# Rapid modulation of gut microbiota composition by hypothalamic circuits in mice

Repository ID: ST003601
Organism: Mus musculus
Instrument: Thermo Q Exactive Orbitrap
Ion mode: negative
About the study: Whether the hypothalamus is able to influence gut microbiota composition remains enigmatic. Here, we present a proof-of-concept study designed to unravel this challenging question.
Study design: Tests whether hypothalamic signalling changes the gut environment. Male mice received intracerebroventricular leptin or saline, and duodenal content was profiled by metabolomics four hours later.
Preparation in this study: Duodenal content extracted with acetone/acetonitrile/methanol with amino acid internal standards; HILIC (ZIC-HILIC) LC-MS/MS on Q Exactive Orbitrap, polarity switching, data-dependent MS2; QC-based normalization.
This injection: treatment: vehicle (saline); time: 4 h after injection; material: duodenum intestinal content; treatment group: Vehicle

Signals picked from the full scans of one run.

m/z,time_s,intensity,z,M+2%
124.0416,1395,5.1e4,-,-
292.9864,1395,4.2e4,-,-
241.9897,1395,3.1e4,-,-
316.9105,1395,2.7e4,-,-
91.0275,1401,4.4e5,-,-
121.0307,1401,1.8e5,-,-
148.0450,1401,1.6e5,-,-
310.9317,1401,5.0e4,-,-
269.0878,1401,3.7e4,-,-
207.0516,1404,4.7e5,-,-
209.0673,1404,3.5e5,-,-
161.0466,1404,1.9e5,-,-
181.9482,1404,6.4e4,-,-
239.0778,1404,5.5e4,-,-
130.0634,1404,5.5e4,-,-
94.9726,1404,5.4e4,-,-
91.0744,1404,3.3e4,-,-
304.2363,1408,3.6e4,-,-
119.0362,1411,5.5e4,-,-
91.0974,1411,4.9e4,-,-
214.9542,1411,3.6e4,-,-
264.9343,1411,3.3e4,-,-
170.8850,1411,3.0e4,-,-
227.1410,1411,2.6e4,-,-
141.0319,1414,5.2e4,-,-
144.9246,1414,3.5e4,-,-
73.9707,1414,3.4e4,-,-
122.0261,1417,1.1e5,-,-
91.0217,1417,9.4e4,-,-
82.9466,1417,5.1e4,-,-
160.0627,1417,3.8e4,-,-
181.0728,1417,3.2e4,-,-
91.0277,1420,5.2e5,-,-
178.9214,1420,3.7e4,-,-
90.9813,1423,4.6e5,-,-
187.8531,1423,5.3e4,-,-
236.9546,1423,3.6e4,-,-
147.9714,1423,2.6e4,-,-
260.9160,1427,9.1e4,-,-
136.8959,1427,4.2e4,-,-
146.9607,1430,5.7e4,-,-
190.9502,1430,4.9e4,-,-
328.9040,1430,4.2e4,-,-
209.9197,1433,9.7e4,-,-
228.9047,1433,6.2e4,-,-
148.9199,1433,5.4e4,-,-
277.9063,1433,3.5e4,-,-
259.9335,1433,3.2e4,-,-
245.8949,1436,5.1e5,-,-
192.9296,1436,3.6e5,-,-
194.9250,1436,1.4e5,-,-
211.9144,1436,8.9e4,-,-
247.8923,1436,8.6e4,-,-
91.0198,1436,6.8e4,-,-
164.9284,1436,4.5e4,-,-
84.9912,1436,4.4e4,-,-
187.9353,1436,3.9e4,-,-
226.9097,1440,1.2e5,-,-
187.0986,1440,5.4e4,-,-
117.0571,1440,5.1e4,-,-
183.8492,1440,4.5e4,-,-
143.0725,1440,3.3e4,-,-
144.0465,1440,2.9e4,-,-
91.0277,1443,4.1e5,-,-
146.9246,1446,1.2e5,-,-
467.3019,1446,5.0e4,-,-
246.8950,1446,3.0e4,-,-
137.0467,1449,4.9e4,-,-
140.0367,1449,4.3e4,-,-
163.9147,1449,3.1e4,-,-
243.0624,1449,2.3e4,-,-
207.0516,1452,4.3e5,-,-
161.0467,1452,1.7e5,-,-
114.0573,1452,7.6e4,-,-
151.0623,1452,5.7e4,-,-
248.0776,1452,5.1e4,-,-
181.0727,1452,3.7e4,-,-
179.0573,1456,5.8e4,-,-
269.0879,1456,3.7e4,-,-
270.9349,1456,3.2e4,-,-
239.0778,1459,5.0e4,-,-
130.0634,1459,4.8e4,-,-
292.9868,1459,2.9e4,-,-
144.9930,1462,5.7e4,-,-
242.9436,1462,3.7e4,-,-
112.0417,1465,5.5e4,-,-
159.9664,1465,4.5e4,-,-
238.9321,1465,4.4e4,-,-
205.8403,1465,3.7e4,-,-
255.9219,1465,3.1e4,-,-
91.0280,1468,3.0e5,-,-
127.0527,1468,3.8e4,-,-
160.0625,1468,2.8e4,-,-
90.9814,1471,4.3e5,-,-
313.0985,1471,5.9e4,-,-
192.0674,1471,4.5e4,-,-
135.0520,1471,3.9e4,-,-
210.9322,1471,2.8e4,-,-
170.9453,1475,5.3e4,-,-
116.9085,1475,4.8e4,-,-
